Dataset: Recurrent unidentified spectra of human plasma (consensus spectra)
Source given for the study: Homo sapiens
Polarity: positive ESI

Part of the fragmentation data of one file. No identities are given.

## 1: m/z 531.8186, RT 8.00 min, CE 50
| m/z | rel. int. |
|---|---|
| 110.0964 | 44 |
| 118.0862 | 47 |
| 154.0862 | 999 |
| 155.0895 | 77 |
| 171.1127 | 66 |
| 172.0968 | 408 |
| 196.1445 | 57 |
| 197.1284 | 234 |
| 215.1390 | 56 |

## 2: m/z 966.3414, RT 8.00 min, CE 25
| m/z | rel. int. |
|---|---|
| 447.1962 | 78 |
| 470.1489 | 999 |
| 471.1522 | 82 |
| 519.1804 | 244 |
| 536.2072 | 46 |
| 966.3409 | 396 |

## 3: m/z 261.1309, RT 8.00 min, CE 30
| m/z | rel. int. |
|---|---|
| 84.9595 | 7 |
| 237.9083 | 9 |
| 261.1309 | 999 |

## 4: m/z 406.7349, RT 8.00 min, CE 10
| m/z | rel. int. |
|---|---|
| 86.0958 | 211 |
| 132.1013 | 109 |
| 209.0913 | 69 |
| 270.9769 | 30 |
| 293.6866 | 74 |
| 294.1803 | 133 |
| 332.1816 | 50 |
| 388.7240 | 42 |
| 389.2160 | 80 |
| 389.7180 | 28 |
| 397.7292 | 507 |
| 398.2308 | 186 |
| 398.7314 | 41 |
| 406.7344 | 999 |

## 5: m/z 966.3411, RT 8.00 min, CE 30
| m/z | rel. int. |
|---|---|
| 266.0744 | 50 |
| 413.1274 | 51 |
| 421.1805 | 50 |
| 447.1959 | 225 |
| 453.1225 | 67 |
| 470.1490 | 999 |
| 471.1521 | 79 |
| 519.1806 | 329 |
| 536.2071 | 74 |
| 585.1761 | 56 |
| 633.2235 | 49 |
| 734.2712 | 74 |
| 966.3405 | 175 |

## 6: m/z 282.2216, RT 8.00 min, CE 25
| m/z | rel. int. |
|---|---|
| 84.9595 | 5 |
| 89.0598 | 39 |
| 133.0857 | 10 |
| 134.0964 | 9 |
| 211.1348 | 7 |
| 282.2217 | 999 |

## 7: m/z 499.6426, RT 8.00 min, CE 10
| m/z | rel. int. |
|---|---|
| 76.0389 | 159 |
| 187.0712 | 217 |
| 205.0816 | 213 |
| 382.1713 | 208 |
| 441.1328 | 513 |
| 448.1301 | 504 |
| 455.1483 | 173 |
| 462.1265 | 999 |
| 463.1275 | 262 |
| 468.1375 | 110 |
| 477.1439 | 856 |
| 478.1473 | 101 |
| 490.1341 | 95 |
| 491.1345 | 80 |

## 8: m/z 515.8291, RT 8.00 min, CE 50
| m/z | rel. int. |
|---|---|
| 153.1023 | 75 |
| 154.0863 | 999 |
| 155.0895 | 67 |
| 171.1128 | 201 |
| 172.0969 | 122 |
| 196.1445 | 133 |
| 197.1285 | 164 |
| 214.1551 | 65 |
| 215.1390 | 89 |
| 367.2336 | 50 |

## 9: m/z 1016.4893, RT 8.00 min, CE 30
| m/z | rel. int. |
|---|---|
| 110.0717 | 561 |
| 138.0665 | 76 |
| 156.0770 | 70 |
| 223.1556 | 134 |
| 251.1505 | 259 |
| 350.1458 | 151 |
| 368.1566 | 999 |
| 408.1877 | 87 |
| 453.2457 | 100 |
| 481.2405 | 237 |
| 550.2630 | 70 |
| 568.2720 | 77 |
| 633.2990 | 70 |
| 651.3095 | 96 |

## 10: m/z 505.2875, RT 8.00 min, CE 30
| m/z | rel. int. |
|---|---|
| 84.0811 | 179 |
| 86.0967 | 242 |
| 110.0715 | 176 |
| 129.1024 | 999 |
| 166.0613 | 261 |
| 223.1555 | 177 |
| 234.1238 | 203 |
| 240.1344 | 237 |
| 251.1504 | 607 |
| 252.1540 | 70 |
| 260.1970 | 166 |
| 267.1089 | 70 |
| 380.1928 | 234 |
| 448.7452 | 139 |

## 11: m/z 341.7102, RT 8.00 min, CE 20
| m/z | rel. int. |
|---|---|
| 154.0862 | 104 |
| 171.1128 | 198 |
| 172.0968 | 117 |
| 184.1206 | 340 |
| 189.1234 | 71 |
| 214.1550 | 58 |
| 269.1732 | 999 |
| 324.1915 | 44 |
| 332.7050 | 162 |
| 333.2064 | 51 |
| 341.7102 | 131 |

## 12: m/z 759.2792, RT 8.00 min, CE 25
| m/z | rel. int. |
|---|---|
| 72.0812 | 350 |
| 184.0735 | 999 |
| 203.0665 | 400 |
| 231.0614 | 408 |
| 240.1345 | 445 |
| 245.0770 | 633 |
| 262.1035 | 872 |
| 268.1294 | 414 |
| 345.1042 | 559 |
| 346.0880 | 778 |
| 457.1200 | 298 |
| 475.1303 | 443 |
| 492.1569 | 297 |
| 498.1827 | 320 |

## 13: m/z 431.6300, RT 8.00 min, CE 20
| m/z | rel. int. |
|---|---|
| 86.0963 | 49 |
| 87.0552 | 66 |
| 120.0807 | 577 |
| 166.0863 | 41 |
| 349.0900 | 56 |
| 358.0956 | 999 |
| 359.0978 | 43 |
| 423.1164 | 138 |

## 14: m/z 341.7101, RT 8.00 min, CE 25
| m/z | rel. int. |
|---|---|
| 154.0862 | 253 |
| 171.1127 | 233 |
| 172.0968 | 149 |
| 184.1205 | 483 |
| 189.1234 | 46 |
| 214.1549 | 71 |
| 269.1732 | 999 |
| 324.1917 | 46 |

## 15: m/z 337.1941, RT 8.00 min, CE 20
| m/z | rel. int. |
|---|---|
| 84.0446 | 423 |
| 84.0810 | 61 |
| 86.0966 | 999 |
| 87.1000 | 48 |
| 101.0711 | 169 |
| 102.0552 | 61 |
| 129.0660 | 46 |
| 129.1024 | 471 |
| 132.1021 | 54 |
| 224.1394 | 133 |
| 233.1448 | 490 |
| 240.1344 | 222 |
| 251.1505 | 294 |
| 260.1970 | 108 |

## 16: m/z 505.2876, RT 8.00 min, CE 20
| m/z | rel. int. |
|---|---|
| 86.0967 | 18 |
| 129.1024 | 86 |
| 166.0612 | 20 |
| 234.1238 | 22 |
| 251.1504 | 120 |
| 260.1969 | 19 |
| 380.1929 | 25 |
| 439.7404 | 19 |
| 448.7454 | 100 |
| 449.2467 | 41 |
| 487.7691 | 18 |
| 496.2821 | 28 |
| 496.7813 | 17 |
| 505.2874 | 999 |

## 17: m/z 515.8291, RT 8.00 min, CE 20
| m/z | rel. int. |
|---|---|
| 171.1128 | 67 |
| 172.0968 | 134 |
| 215.1390 | 67 |
| 232.1656 | 49 |
| 306.2024 | 37 |
| 342.2022 | 29 |
| 385.2444 | 57 |
| 421.7707 | 50 |
| 430.2843 | 45 |
| 485.3025 | 85 |
| 485.8040 | 42 |
| 506.8237 | 258 |
| 507.3252 | 125 |
| 515.8289 | 999 |

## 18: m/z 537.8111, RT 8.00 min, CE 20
| m/z | rel. int. |
|---|---|
| 537.3399 | 6 |
| 537.8108 | 999 |

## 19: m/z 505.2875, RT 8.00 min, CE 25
| m/z | rel. int. |
|---|---|
| 84.0811 | 99 |
| 86.0967 | 209 |
| 129.1024 | 999 |
| 132.1021 | 99 |
| 166.0613 | 249 |
| 223.1555 | 181 |
| 234.1239 | 245 |
| 240.1344 | 205 |
| 251.1503 | 888 |
| 260.1970 | 200 |
| 380.1929 | 234 |
| 448.7452 | 507 |
| 449.2467 | 241 |
| 505.2872 | 878 |

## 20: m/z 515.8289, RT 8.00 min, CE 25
| m/z | rel. int. |
|---|---|
| 154.0862 | 432 |
| 171.1127 | 704 |
| 172.0967 | 999 |
| 215.1389 | 503 |
| 232.1655 | 292 |
| 306.2028 | 240 |
| 385.2443 | 411 |
| 421.7709 | 558 |
| 422.2722 | 207 |
| 430.2840 | 219 |
| 485.3024 | 288 |
| 506.8237 | 710 |
| 507.3250 | 339 |
| 515.8290 | 944 |

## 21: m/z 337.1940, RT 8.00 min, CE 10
| m/z | rel. int. |
|---|---|
| 84.0445 | 156 |
| 86.0966 | 171 |
| 101.0711 | 80 |
| 224.1393 | 52 |
| 233.1446 | 460 |
| 259.1526 | 78 |
| 297.1739 | 178 |
| 297.6754 | 52 |
| 311.1713 | 307 |
| 311.6729 | 93 |
| 331.1905 | 100 |
| 331.8529 | 292 |
| 332.1870 | 92 |
| 337.1939 | 999 |

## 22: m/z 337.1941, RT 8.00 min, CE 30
| m/z | rel. int. |
|---|---|
| 84.0446 | 439 |
| 84.0810 | 278 |
| 86.0966 | 999 |
| 101.0711 | 100 |
| 102.0551 | 95 |
| 110.0714 | 145 |
| 129.1024 | 872 |
| 166.0613 | 95 |
| 234.1239 | 86 |
| 240.1344 | 188 |
| 251.1504 | 472 |
| 260.1969 | 94 |
| 267.1090 | 91 |
| 316.1768 | 72 |

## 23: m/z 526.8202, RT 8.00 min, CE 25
| m/z | rel. int. |
|---|---|
| 154.0861 | 178 |
| 171.1125 | 56 |
| 172.0967 | 164 |
| 197.1285 | 87 |
| 215.1389 | 782 |
| 216.1424 | 67 |
| 306.2022 | 332 |
| 307.2058 | 43 |
| 328.1844 | 83 |
| 374.2220 | 175 |
| 374.7239 | 60 |
| 385.2443 | 119 |
| 419.7538 | 87 |
| 526.8197 | 999 |

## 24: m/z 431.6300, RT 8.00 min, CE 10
| m/z | rel. int. |
|---|---|
| 120.0805 | 349 |
| 213.1471 | 463 |
| 358.0953 | 999 |
| 370.9565 | 165 |
| 423.1193 | 304 |

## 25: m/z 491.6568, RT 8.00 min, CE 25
| m/z | rel. int. |
|---|---|
| 72.0801 | 17 |
| 102.0544 | 9 |
| 187.0708 | 10 |
| 325.0977 | 18 |
| 358.0954 | 27 |
| 376.1228 | 12 |
| 390.1204 | 17 |
| 440.1430 | 86 |
| 454.1405 | 123 |
| 455.1412 | 12 |
| 463.1453 | 91 |
| 482.6513 | 77 |
| 483.1456 | 78 |
| 491.6564 | 999 |

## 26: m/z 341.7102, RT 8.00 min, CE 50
| m/z | rel. int. |
|---|---|
| 82.0652 | 79 |
| 110.0601 | 75 |
| 110.0965 | 56 |
| 126.0913 | 68 |
| 153.1022 | 275 |
| 154.0862 | 999 |
| 155.0896 | 57 |
| 171.1128 | 506 |
| 172.0968 | 100 |
| 175.1153 | 69 |
| 184.1206 | 270 |
| 196.1444 | 244 |
| 197.1285 | 143 |
| 214.1550 | 88 |

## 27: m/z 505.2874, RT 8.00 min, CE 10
| m/z | rel. int. |
|---|---|
| 505.2872 | 999 |

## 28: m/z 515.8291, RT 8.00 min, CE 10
| m/z | rel. int. |
|---|---|
| 506.8241 | 13 |
| 507.3256 | 8 |
| 515.8290 | 999 |

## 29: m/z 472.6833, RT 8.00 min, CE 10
| m/z | rel. int. |
|---|---|
| 76.0390 | 505 |
| 102.0547 | 381 |
| 187.0711 | 314 |
| 205.0817 | 282 |
| 382.1719 | 168 |
| 421.1694 | 125 |
| 426.1618 | 106 |
| 426.6539 | 266 |
| 435.1670 | 999 |
| 435.6684 | 365 |
| 455.1653 | 100 |
| 463.6779 | 158 |
| 464.1713 | 180 |
| 472.6831 | 588 |

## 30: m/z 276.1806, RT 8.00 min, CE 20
| m/z | rel. int. |
|---|---|
| 56.0485 | 34 |
| 104.0698 | 851 |
| 226.8934 | 53 |
| 252.8727 | 108 |
| 253.8808 | 72 |
| 276.1806 | 999 |

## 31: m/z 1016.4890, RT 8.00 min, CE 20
| m/z | rel. int. |
|---|---|
| 251.1501 | 109 |
| 368.1566 | 663 |
| 453.2456 | 135 |
| 481.2404 | 999 |
| 482.2436 | 89 |
| 568.2725 | 498 |
| 651.3095 | 320 |
| 669.3197 | 400 |
| 764.3929 | 479 |
| 782.4040 | 613 |
| 783.4075 | 99 |
| 786.3984 | 213 |
| 869.4353 | 232 |
| 1016.4885 | 557 |

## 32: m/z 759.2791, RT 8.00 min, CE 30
| m/z | rel. int. |
|---|---|
| 70.0291 | 301 |
| 72.0811 | 719 |
| 184.0735 | 999 |
| 185.0559 | 426 |
| 203.0665 | 381 |
| 231.0613 | 488 |
| 240.1345 | 453 |
| 245.0770 | 538 |
| 262.1036 | 382 |
| 268.1293 | 229 |
| 328.0778 | 189 |
| 337.1508 | 232 |
| 345.1042 | 264 |
| 346.0881 | 599 |

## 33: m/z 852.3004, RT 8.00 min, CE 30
| m/z | rel. int. |
|---|---|
| 70.0293 | 179 |
| 72.0814 | 999 |
| 84.0450 | 98 |
| 87.0559 | 140 |
| 88.0399 | 142 |
| 169.0612 | 70 |
| 212.0671 | 67 |
| 214.1190 | 95 |
| 230.0776 | 118 |
| 240.1346 | 383 |
| 241.0823 | 141 |
| 268.1294 | 117 |
| 296.0881 | 69 |
| 337.1511 | 165 |

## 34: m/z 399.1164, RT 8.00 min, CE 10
| m/z | rel. int. |
|---|---|
| 272.0825 | 54 |
| 272.1574 | 18 |
| 295.9598 | 18 |
| 317.1064 | 18 |
| 323.9547 | 30 |
| 335.1163 | 194 |
| 336.1204 | 14 |
| 353.1269 | 334 |
| 354.1294 | 26 |
| 358.1323 | 274 |
| 359.1359 | 32 |
| 376.1430 | 334 |
| 377.1464 | 41 |
| 399.1163 | 999 |

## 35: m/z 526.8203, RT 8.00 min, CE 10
| m/z | rel. int. |
|---|---|
| 525.9896 | 23 |
| 526.0833 | 10 |
| 526.3267 | 13 |
| 526.3323 | 9 |
| 526.8199 | 999 |

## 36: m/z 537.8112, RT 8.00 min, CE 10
| m/z | rel. int. |
|---|---|
| 537.3409 | 6 |
| 537.8111 | 999 |

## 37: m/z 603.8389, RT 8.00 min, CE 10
| m/z | rel. int. |
|---|---|
| 603.8381 | 999 |

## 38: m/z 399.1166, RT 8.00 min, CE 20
| m/z | rel. int. |
|---|---|
| 70.0289 | 48 |
| 72.0810 | 318 |
| 102.0551 | 127 |
| 240.1342 | 205 |
| 268.1289 | 63 |
| 272.0824 | 130 |
| 295.9601 | 57 |
| 335.1166 | 578 |
| 336.1201 | 53 |
| 353.1270 | 999 |
| 354.1306 | 99 |
| 376.1138 | 49 |
| 390.1112 | 62 |
| 399.1164 | 556 |

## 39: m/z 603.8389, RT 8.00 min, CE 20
| m/z | rel. int. |
|---|---|
| 80.9451 | 7 |
| 110.0688 | 15 |
| 209.1014 | 49 |
| 322.1872 | 10 |
| 538.7933 | 8 |
| 547.2962 | 7 |
| 594.8337 | 15 |
| 595.3288 | 31 |
| 595.8262 | 7 |
| 603.8384 | 999 |

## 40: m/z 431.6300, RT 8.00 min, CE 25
| m/z | rel. int. |
|---|---|
| 87.0554 | 139 |
| 88.0395 | 59 |
| 120.0808 | 999 |
| 121.0841 | 70 |
| 166.0861 | 52 |
| 230.0772 | 48 |
| 317.0947 | 47 |
| 349.0900 | 65 |
| 358.0956 | 804 |
| 380.1021 | 44 |
| 423.1166 | 79 |

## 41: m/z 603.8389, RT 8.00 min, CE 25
| m/z | rel. int. |
|---|---|
| 80.9452 | 14 |
| 110.0688 | 120 |
| 181.1061 | 43 |
| 209.1013 | 244 |
| 304.1749 | 28 |
| 322.1857 | 40 |
| 450.2442 | 22 |
| 538.2913 | 29 |
| 538.7887 | 16 |
| 563.3301 | 14 |
| 594.8333 | 61 |
| 595.3278 | 70 |
| 595.8281 | 35 |
| 603.8382 | 999 |

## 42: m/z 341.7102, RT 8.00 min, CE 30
| m/z | rel. int. |
|---|---|
| 153.1022 | 67 |
| 154.0862 | 668 |
| 171.1128 | 415 |
| 172.0968 | 230 |
| 184.1206 | 898 |
| 189.1235 | 44 |
| 196.1444 | 62 |
| 197.1284 | 50 |
| 214.1550 | 130 |
| 260.1680 | 108 |
| 269.1732 | 999 |
| 283.2632 | 50 |
| 324.1918 | 62 |

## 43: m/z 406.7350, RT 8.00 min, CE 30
| m/z | rel. int. |
|---|---|
| 70.0639 | 390 |
| 80.9465 | 66 |
| 84.0431 | 126 |
| 86.0952 | 999 |
| 132.1005 | 61 |
| 135.0018 | 88 |
| 178.2289 | 46 |
| 181.0962 | 380 |
| 197.1021 | 50 |
| 209.0912 | 353 |
| 214.1287 | 63 |
| 342.2130 | 55 |
| 360.1990 | 56 |
| 365.0299 | 50 |

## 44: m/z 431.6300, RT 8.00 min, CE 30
| m/z | rel. int. |
|---|---|
| 87.0554 | 161 |
| 88.0394 | 57 |
| 120.0808 | 999 |
| 121.0842 | 73 |
| 166.0864 | 49 |
| 306.0664 | 58 |
| 358.0956 | 281 |

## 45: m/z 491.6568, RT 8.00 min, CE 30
| m/z | rel. int. |
|---|---|
| 72.0806 | 533 |
| 84.0442 | 209 |
| 102.0548 | 314 |
| 240.1339 | 122 |
| 311.1006 | 423 |
| 325.0978 | 999 |
| 334.1031 | 170 |
| 358.0960 | 137 |
| 376.1231 | 307 |
| 381.1062 | 132 |
| 390.1198 | 163 |
| 440.1422 | 208 |
| 454.1400 | 127 |
| 463.1460 | 124 |

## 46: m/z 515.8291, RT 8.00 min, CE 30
| m/z | rel. int. |
|---|---|
| 154.0862 | 903 |
| 171.1128 | 793 |
| 172.0967 | 999 |
| 214.1550 | 158 |
| 215.1390 | 530 |
| 232.1655 | 229 |
| 306.2038 | 176 |
| 336.7179 | 226 |
| 367.2337 | 137 |
| 385.2443 | 469 |
| 421.7709 | 447 |
| 422.2723 | 188 |
| 476.3072 | 159 |
| 506.8238 | 170 |

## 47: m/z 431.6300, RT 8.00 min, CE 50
| m/z | rel. int. |
|---|---|
| 70.0288 | 55 |
| 84.0444 | 174 |
| 87.0553 | 153 |
| 88.0393 | 60 |
| 98.0236 | 43 |
| 102.0549 | 130 |
| 103.0542 | 62 |
| 120.0807 | 999 |
| 121.0840 | 70 |
| 237.0182 | 58 |
| 255.0288 | 81 |
| 283.0235 | 59 |

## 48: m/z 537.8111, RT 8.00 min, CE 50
| m/z | rel. int. |
|---|---|
| 70.0651 | 41 |
| 110.0713 | 73 |
| 110.0964 | 52 |
| 153.1022 | 75 |
| 153.1386 | 52 |
| 154.0862 | 950 |
| 155.0897 | 82 |
| 171.1128 | 144 |
| 172.0968 | 172 |
| 196.1443 | 104 |
| 197.1284 | 222 |
| 215.1392 | 50 |
| 500.7931 | 66 |
| 537.8109 | 999 |

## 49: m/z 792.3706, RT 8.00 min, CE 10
| m/z | rel. int. |
|---|---|
| 116.0683 | 16 |
| 173.0899 | 22 |
| 178.2277 | 15 |
| 501.2294 | 75 |
| 502.2314 | 13 |
| 629.3237 | 38 |
| 630.3284 | 13 |
| 730.3303 | 28 |
| 730.8302 | 21 |
| 780.8541 | 17 |
| 786.3664 | 39 |
| 786.7013 | 49 |
| 787.0335 | 34 |
| 792.3698 | 999 |

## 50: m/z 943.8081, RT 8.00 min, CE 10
| m/z | rel. int. |
|---|---|
| 943.8075 | 647 |
| 944.1414 | 999 |

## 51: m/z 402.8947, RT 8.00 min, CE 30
| m/z | rel. int. |
|---|---|
| 80.9463 | 102 |
| 84.0428 | 432 |
| 86.0949 | 999 |
| 87.0537 | 157 |
| 101.0695 | 97 |
| 110.0698 | 333 |
| 181.1073 | 97 |
| 209.1023 | 470 |
| 232.9273 | 128 |
| 250.9379 | 92 |
| 304.1761 | 215 |
| 322.1867 | 235 |
| 339.2146 | 246 |
| 385.3461 | 80 |

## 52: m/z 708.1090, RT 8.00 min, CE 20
| m/z | rel. int. |
|---|---|
| 106.0468 | 36 |
| 129.0993 | 32 |
| 480.2424 | 22 |
| 585.3109 | 102 |
| 585.8122 | 44 |
| 681.8466 | 46 |
| 682.0970 | 65 |
| 682.3482 | 37 |
| 703.6059 | 30 |
| 703.8549 | 58 |
| 704.1043 | 71 |
| 704.3538 | 41 |
| 704.6043 | 21 |
| 708.1077 | 999 |

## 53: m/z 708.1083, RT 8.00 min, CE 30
| m/z | rel. int. |
|---|---|
| 70.0619 | 321 |
| 84.0776 | 759 |
| 86.0933 | 181 |
| 87.0522 | 167 |
| 106.0468 | 522 |
| 129.0993 | 999 |
| 183.1464 | 282 |
| 217.0794 | 185 |
| 471.7292 | 187 |
| 480.2418 | 245 |
| 571.3135 | 369 |
| 571.8146 | 216 |
| 585.3107 | 395 |
| 585.8119 | 244 |

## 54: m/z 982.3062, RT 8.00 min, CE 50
| m/z | rel. int. |
|---|---|
| 171.0072 | 715 |
| 224.0339 | 282 |
| 237.0177 | 999 |
| 242.0443 | 329 |
| 243.0283 | 306 |
| 254.0443 | 360 |
| 255.0283 | 706 |
| 268.0236 | 725 |
| 269.0916 | 682 |
| 283.0233 | 493 |
| 286.0341 | 579 |
| 321.0501 | 354 |
| 323.1021 | 788 |
| 341.1127 | 635 |

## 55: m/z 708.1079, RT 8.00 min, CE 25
| m/z | rel. int. |
|---|---|
| 84.0777 | 187 |
| 106.0469 | 427 |
| 129.0993 | 481 |
| 480.2413 | 218 |
| 571.3130 | 268 |
| 585.3105 | 575 |
| 585.8121 | 370 |
| 681.8463 | 156 |
| 682.0966 | 170 |
| 682.3482 | 162 |
| 703.8537 | 304 |
| 704.1033 | 358 |
| 704.3537 | 214 |
| 708.1075 | 999 |

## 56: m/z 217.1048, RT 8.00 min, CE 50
| m/z | rel. int. |
|---|---|
| 55.0537 | 104 |
| 55.9339 | 999 |
| 56.9643 | 810 |
| 70.0647 | 173 |
| 72.9367 | 223 |
| 74.9304 | 84 |
| 84.0804 | 131 |
| 84.9593 | 326 |
| 90.9473 | 271 |
| 91.0537 | 89 |
| 104.9868 | 154 |
| 114.9712 | 521 |
| 126.0910 | 119 |
| 194.9434 | 115 |

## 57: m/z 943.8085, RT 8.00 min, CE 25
| m/z | rel. int. |
|---|---|
| 80.9434 | 166 |
| 84.0764 | 476 |
| 129.0981 | 619 |
| 313.1835 | 182 |
| 491.2075 | 189 |
| 571.3128 | 479 |
| 571.8149 | 236 |
| 585.3094 | 816 |
| 585.8114 | 450 |
| 586.3115 | 180 |
| 830.9047 | 176 |
| 909.1275 | 197 |
| 938.1368 | 221 |
| 943.8077 | 999 |

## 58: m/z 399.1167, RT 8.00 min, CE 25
| m/z | rel. int. |
|---|---|
| 70.0289 | 60 |
| 72.0810 | 511 |
| 84.0446 | 61 |
| 102.0550 | 143 |
| 240.1342 | 160 |
| 241.0019 | 107 |
| 255.0797 | 103 |
| 272.0826 | 98 |
| 295.9600 | 59 |
| 317.1060 | 55 |
| 335.1164 | 578 |
| 353.1270 | 999 |
| 354.1304 | 90 |
| 399.1172 | 85 |

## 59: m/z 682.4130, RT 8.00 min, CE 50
| m/z | rel. int. |
|---|---|
| 110.0962 | 52 |
| 153.1021 | 177 |
| 154.0861 | 999 |
| 171.1126 | 459 |
| 172.0966 | 190 |
| 196.1443 | 121 |
| 197.1283 | 158 |
| 214.1547 | 72 |

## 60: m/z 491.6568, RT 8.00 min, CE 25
| m/z | rel. int. |
|---|---|
| 72.0807 | 92 |
| 102.0548 | 51 |
| 187.0712 | 51 |
| 240.1341 | 51 |
| 325.0979 | 145 |
| 358.0955 | 128 |
| 376.1233 | 85 |
| 390.1207 | 89 |
| 440.1431 | 267 |
| 454.1407 | 265 |
| 463.1455 | 223 |
| 482.6514 | 122 |
| 483.1456 | 116 |
| 491.6566 | 999 |

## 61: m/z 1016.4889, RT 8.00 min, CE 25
| m/z | rel. int. |
|---|---|
| 110.0718 | 240 |
| 251.1507 | 193 |
| 368.1567 | 999 |
| 408.1875 | 98 |
| 453.2459 | 175 |
| 481.2406 | 606 |
| 550.2618 | 106 |
| 568.2726 | 249 |
| 633.2994 | 145 |
| 651.3092 | 261 |
| 669.3198 | 178 |
| 764.3931 | 187 |
| 782.4037 | 143 |
| 786.4017 | 92 |

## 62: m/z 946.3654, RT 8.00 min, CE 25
| m/z | rel. int. |
|---|---|
| 72.0803 | 999 |
| 214.1182 | 380 |
| 230.0767 | 805 |
| 240.1338 | 772 |
| 241.1375 | 375 |
| 244.0924 | 823 |
| 268.1288 | 420 |
| 337.1501 | 366 |
| 344.1201 | 362 |
| 359.1188 | 332 |
| 382.1712 | 719 |
| 383.1760 | 490 |
| 497.1984 | 327 |
| 498.2020 | 412 |

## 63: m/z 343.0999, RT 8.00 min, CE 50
| m/z | rel. int. |
|---|---|
| 56.9648 | 416 |
| 57.0699 | 130 |
| 67.0543 | 140 |
| 70.0652 | 152 |
| 72.0807 | 371 |
| 79.0541 | 176 |
| 81.0699 | 409 |
| 84.0444 | 368 |
| 84.9596 | 160 |
| 85.0284 | 999 |
| 85.0648 | 436 |
| 107.0854 | 290 |
| 110.0711 | 145 |
| 135.0803 | 141 |

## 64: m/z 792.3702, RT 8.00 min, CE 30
| m/z | rel. int. |
|---|---|
| 70.0623 | 323 |
| 74.0572 | 200 |
| 116.0679 | 667 |
| 129.0996 | 180 |
| 135.0002 | 108 |
| 159.0890 | 185 |
| 173.0896 | 547 |
| 242.1112 | 119 |
| 315.1794 | 132 |
| 386.1645 | 107 |
| 501.2288 | 999 |
| 502.2317 | 208 |
| 629.3245 | 306 |
| 687.3153 | 237 |

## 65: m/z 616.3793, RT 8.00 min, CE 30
| m/z | rel. int. |
|---|---|
| 154.0863 | 790 |
| 171.1128 | 414 |
| 172.0967 | 796 |
| 189.1233 | 101 |
| 197.1284 | 139 |
| 215.1389 | 95 |
| 288.1914 | 140 |
| 342.2022 | 999 |
| 343.2052 | 122 |
| 359.2287 | 99 |
| 379.2545 | 85 |
| 433.2654 | 349 |
| 512.3074 | 218 |
| 616.3787 | 111 |

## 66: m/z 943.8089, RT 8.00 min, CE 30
| m/z | rel. int. |
|---|---|
| 70.0607 | 258 |
| 84.0764 | 978 |
| 129.0981 | 999 |
| 183.1452 | 152 |
| 187.0675 | 211 |
| 217.0783 | 132 |
| 258.1047 | 124 |
| 313.1836 | 270 |
| 528.7666 | 184 |
| 571.3122 | 425 |
| 571.8134 | 221 |
| 576.7982 | 179 |
| 585.3092 | 393 |
| 585.8097 | 206 |

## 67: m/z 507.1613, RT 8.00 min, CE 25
| m/z | rel. int. |
|---|---|
| 254.0798 | 278 |
| 270.1108 | 43 |
| 287.1377 | 52 |
| 296.0905 | 131 |
| 331.1277 | 999 |
| 332.1309 | 104 |

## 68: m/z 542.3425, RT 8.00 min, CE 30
| m/z | rel. int. |
|---|---|
| 154.0861 | 513 |
| 171.1127 | 293 |
| 172.0967 | 999 |
| 342.2020 | 133 |
| 354.2259 | 210 |
| 363.2318 | 94 |
| 439.2791 | 136 |
| 448.2840 | 859 |
| 448.7853 | 391 |
| 456.7985 | 142 |
| 457.2990 | 84 |
| 533.3378 | 121 |
| 533.8324 | 140 |
| 542.3424 | 565 |

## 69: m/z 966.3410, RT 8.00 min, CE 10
| m/z | rel. int. |
|---|---|
| 966.3399 | 999 |

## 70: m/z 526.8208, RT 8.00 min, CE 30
| m/z | rel. int. |
|---|---|
| 154.0861 | 479 |
| 171.1125 | 97 |
| 172.0967 | 246 |
| 197.1282 | 210 |
| 215.1389 | 999 |
| 216.1422 | 81 |
| 306.2022 | 362 |
| 328.1843 | 90 |
| 374.2222 | 411 |
| 374.7231 | 107 |
| 385.2451 | 81 |
| 419.7545 | 69 |
| 432.7622 | 45 |
| 526.8198 | 207 |

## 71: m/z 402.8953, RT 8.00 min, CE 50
| m/z | rel. int. |
|---|---|
| 70.0635 | 298 |
| 80.9463 | 149 |
| 84.0429 | 789 |
| 84.9582 | 127 |
| 86.0949 | 999 |
| 87.0538 | 196 |
| 110.0699 | 925 |
| 112.0855 | 153 |
| 136.0856 | 138 |
| 181.1073 | 430 |
| 209.1023 | 768 |
| 232.9274 | 149 |
| 304.1762 | 436 |
| 339.2196 | 153 |

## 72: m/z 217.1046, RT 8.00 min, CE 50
| m/z | rel. int. |
|---|---|
| 55.0543 | 291 |
| 55.9344 | 807 |
| 56.9649 | 999 |
| 67.0543 | 224 |
| 72.9372 | 208 |
| 79.0542 | 184 |
| 84.9597 | 346 |
| 90.9477 | 412 |
| 91.0543 | 386 |
| 93.0698 | 160 |
| 96.9608 | 163 |
| 105.0699 | 251 |
| 114.9716 | 424 |
| 194.9434 | 562 |

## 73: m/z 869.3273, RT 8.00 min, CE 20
| m/z | rel. int. |
|---|---|
| 230.0770 | 376 |
| 240.1342 | 274 |
| 244.0927 | 368 |
| 259.0923 | 208 |
| 268.1290 | 227 |
| 327.0934 | 177 |
| 344.1199 | 236 |
| 354.1770 | 212 |
| 355.1246 | 414 |
| 356.1082 | 233 |
| 373.1352 | 999 |
| 382.1719 | 729 |
| 497.1989 | 569 |
| 740.2844 | 353 |

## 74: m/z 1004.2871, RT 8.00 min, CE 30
| m/z | rel. int. |
|---|---|
| 387.0220 | 40 |
| 394.0531 | 67 |
| 473.0589 | 96 |
| 491.0694 | 999 |
| 492.0726 | 72 |
| 508.0966 | 126 |
| 516.0645 | 51 |
| 574.1543 | 95 |
| 588.0861 | 166 |
| 606.0964 | 335 |
| 671.1702 | 61 |
| 702.1269 | 43 |
| 720.1386 | 70 |
| 800.2132 | 71 |

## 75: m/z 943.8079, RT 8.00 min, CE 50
| m/z | rel. int. |
|---|---|
| 70.0607 | 330 |
| 84.0401 | 146 |
| 84.0764 | 999 |
| 86.0921 | 69 |
| 101.0667 | 77 |
| 102.0507 | 79 |
| 129.0981 | 570 |
| 195.0726 | 51 |
| 195.1089 | 65 |
| 212.0992 | 50 |
| 216.1304 | 49 |
| 230.1098 | 53 |
| 240.0942 | 62 |
| 240.1306 | 108 |

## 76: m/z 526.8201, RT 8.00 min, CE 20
| m/z | rel. int. |
|---|---|
| 154.0856 | 8 |
| 172.0965 | 30 |
| 215.1390 | 154 |
| 306.2024 | 80 |
| 374.2215 | 11 |
| 385.2451 | 19 |
| 419.7536 | 18 |
| 526.8197 | 999 |

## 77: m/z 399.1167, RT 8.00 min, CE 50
| m/z | rel. int. |
|---|---|
| 56.9650 | 390 |
| 70.0289 | 143 |
| 72.0810 | 999 |
| 84.0446 | 373 |
| 102.0551 | 157 |
| 152.0530 | 139 |
| 197.0122 | 392 |
| 205.1110 | 273 |
| 215.0229 | 283 |
| 222.9913 | 124 |
| 239.0339 | 179 |
| 241.0020 | 331 |
| 255.0799 | 155 |
| 309.1373 | 98 |

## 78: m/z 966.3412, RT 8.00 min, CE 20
| m/z | rel. int. |
|---|---|
| 224.0283 | 10 |
| 470.1489 | 114 |
| 519.1804 | 35 |
| 633.2220 | 5 |
| 762.2650 | 14 |
| 891.3068 | 6 |
| 966.3401 | 999 |

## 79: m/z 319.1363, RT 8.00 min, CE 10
| m/z | rel. int. |
|---|---|
| 80.9475 | 19 |
| 254.9762 | 12 |
| 255.8741 | 82 |
| 255.8935 | 13 |
| 273.8847 | 28 |
| 276.9545 | 29 |
| 277.8591 | 22 |
| 278.8951 | 42 |
| 278.9341 | 6 |
| 295.8704 | 22 |
| 295.9016 | 5 |
| 319.1361 | 999 |

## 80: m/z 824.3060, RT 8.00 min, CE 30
| m/z | rel. int. |
|---|---|
| 72.0809 | 185 |
| 87.0554 | 465 |
| 88.0394 | 167 |
| 120.0808 | 216 |
| 166.0863 | 239 |
| 213.0507 | 166 |
| 223.1077 | 180 |
| 226.0823 | 204 |
| 230.0772 | 999 |
| 244.0928 | 393 |
| 310.0670 | 215 |
| 327.0934 | 322 |
| 344.1200 | 357 |
| 473.1628 | 167 |

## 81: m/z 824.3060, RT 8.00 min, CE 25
| m/z | rel. int. |
|---|---|
| 72.0808 | 123 |
| 87.0554 | 336 |
| 166.0862 | 180 |
| 223.1076 | 185 |
| 226.0822 | 144 |
| 230.0771 | 999 |
| 244.0928 | 513 |
| 259.0924 | 133 |
| 326.1096 | 124 |
| 327.0934 | 437 |
| 344.1200 | 427 |
| 373.1352 | 318 |
| 456.1358 | 177 |
| 473.1625 | 491 |

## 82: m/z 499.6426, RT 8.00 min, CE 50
| m/z | rel. int. |
|---|---|
| 70.0286 | 216 |
| 72.0806 | 936 |
| 76.0392 | 113 |
| 84.0442 | 999 |
| 87.0551 | 179 |
| 102.0548 | 411 |
| 130.0497 | 72 |
| 169.0606 | 86 |
| 187.0712 | 136 |
| 240.1341 | 80 |
| 256.0013 | 74 |
| 285.0642 | 79 |
| 339.0749 | 122 |
| 436.0903 | 103 |

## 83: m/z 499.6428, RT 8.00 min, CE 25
| m/z | rel. int. |
|---|---|
| 72.0807 | 401 |
| 76.0392 | 202 |
| 84.0443 | 357 |
| 102.0548 | 974 |
| 187.0712 | 575 |
| 240.1342 | 238 |
| 241.0818 | 299 |
| 259.0923 | 131 |
| 319.0866 | 98 |
| 333.0841 | 999 |
| 334.0850 | 115 |
| 337.1505 | 155 |
| 398.1069 | 148 |
| 453.1191 | 113 |

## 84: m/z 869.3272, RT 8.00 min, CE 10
| m/z | rel. int. |
|---|---|
| 244.0925 | 61 |
| 355.1247 | 85 |
| 356.1084 | 46 |
| 373.1351 | 999 |
| 374.1386 | 69 |
| 382.1719 | 110 |
| 488.1621 | 165 |
| 497.1989 | 111 |
| 602.2051 | 66 |
| 611.2420 | 141 |
| 740.2848 | 153 |
| 852.3008 | 68 |
| 869.3269 | 371 |

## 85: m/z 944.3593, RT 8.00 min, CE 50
| m/z | rel. int. |
|---|---|
| 70.0284 | 269 |
| 72.0802 | 999 |
| 84.0438 | 236 |
| 87.0549 | 157 |
| 88.0391 | 140 |
| 102.0544 | 80 |
| 129.1017 | 113 |
| 136.0388 | 61 |
| 150.0180 | 78 |
| 169.0602 | 92 |
| 185.0552 | 104 |
| 195.0396 | 69 |
| 212.0661 | 58 |
| 240.1338 | 79 |

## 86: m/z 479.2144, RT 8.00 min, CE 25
| m/z | rel. int. |
|---|---|
| 70.0643 | 299 |
| 110.0705 | 141 |
| 225.0976 | 120 |
| 236.0660 | 92 |
| 253.0926 | 606 |
| 263.1385 | 999 |
| 264.1419 | 126 |
| 324.1298 | 136 |
| 395.1670 | 110 |
| 405.6797 | 86 |
| 421.7006 | 114 |
| 443.2036 | 128 |
| 470.2088 | 109 |
| 479.2140 | 411 |

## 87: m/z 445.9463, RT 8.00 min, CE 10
| m/z | rel. int. |
|---|---|
| 88.0389 | 11 |
| 185.0553 | 13 |
| 203.0660 | 24 |
| 231.0609 | 61 |
| 346.0881 | 12 |
| 437.1880 | 12 |
| 437.4384 | 8 |
| 441.4440 | 62 |
| 441.5378 | 18 |
| 441.6944 | 59 |
| 441.8724 | 13 |
| 441.9450 | 28 |
| 442.1966 | 9 |
| 445.9466 | 999 |

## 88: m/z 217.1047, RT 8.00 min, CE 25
| m/z | rel. int. |
|---|---|
| 114.9714 | 17 |
| 119.0856 | 6 |
| 131.0014 | 10 |
| 133.1011 | 10 |
| 149.0120 | 15 |
| 176.9719 | 24 |
| 217.1047 | 999 |

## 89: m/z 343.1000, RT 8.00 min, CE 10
| m/z | rel. int. |
|---|---|
| 167.0676 | 184 |
| 282.9048 | 8 |
| 301.1410 | 47 |
| 302.1440 | 11 |
| 314.9085 | 22 |
| 320.9801 | 24 |
| 338.9910 | 14 |
| 343.0997 | 999 |

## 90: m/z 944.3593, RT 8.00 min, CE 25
| m/z | rel. int. |
|---|---|
| 72.0804 | 561 |
| 230.0766 | 741 |
| 240.1338 | 730 |
| 244.0923 | 779 |
| 268.1287 | 513 |
| 327.0930 | 323 |
| 337.1501 | 395 |
| 344.1202 | 389 |
| 354.1766 | 356 |
| 359.1192 | 377 |
| 373.1349 | 337 |
| 382.1716 | 999 |
| 497.1986 | 907 |
| 740.2844 | 399 |

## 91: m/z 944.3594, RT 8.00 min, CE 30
| m/z | rel. int. |
|---|---|
| 72.0808 | 999 |
| 87.0548 | 261 |
| 214.1183 | 290 |
| 226.0819 | 195 |
| 230.0768 | 648 |
| 240.1340 | 811 |
| 241.0816 | 207 |
| 244.0925 | 369 |
| 268.1289 | 390 |
| 327.0932 | 226 |
| 337.1503 | 423 |
| 344.1207 | 196 |
| 382.1717 | 393 |
| 497.1988 | 370 |
